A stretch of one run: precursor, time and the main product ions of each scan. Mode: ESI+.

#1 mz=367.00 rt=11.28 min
Peak m/z | rel. int.
367.000 | 999

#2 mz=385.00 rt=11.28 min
Peak m/z | rel. int.
385.000 | 999

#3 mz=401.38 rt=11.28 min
Peak m/z | rel. int.
177.190 | 5
383.330 | 36
401.380 | 999

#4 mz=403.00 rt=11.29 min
Peak m/z | rel. int.
403.000 | 999

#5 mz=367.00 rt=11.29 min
Peak m/z | rel. int.
367.000 | 999

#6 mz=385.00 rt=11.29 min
Peak m/z | rel. int.
385.000 | 999

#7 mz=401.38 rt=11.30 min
Peak m/z | rel. int.
177.190 | 7
383.330 | 39
401.380 | 999

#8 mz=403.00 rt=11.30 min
Peak m/z | rel. int.
403.000 | 999

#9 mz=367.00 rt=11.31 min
Peak m/z | rel. int.
367.000 | 999

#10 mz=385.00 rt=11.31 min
Peak m/z | rel. int.
385.000 | 999

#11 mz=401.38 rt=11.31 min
Peak m/z | rel. int.
177.190 | 13
383.330 | 43
401.380 | 999

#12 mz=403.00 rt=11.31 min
Peak m/z | rel. int.
403.000 | 999

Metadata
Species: Mus musculus
MS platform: Thermo TSQ Quantiva
Method: C4 analysis, targeted LC-MS
Material: Liver
Treatment: choline-deficient high-fat diet (CDAHFD) for 8 weeks
Genotype: wild type (TCF7L2 LoxP/LoxP control)
Study: The Spatial Transcriptional Activity of Hepatic TCF7L2 Regulates Zonated Metabolic Pathways that Contribute to Liver Fibrosis
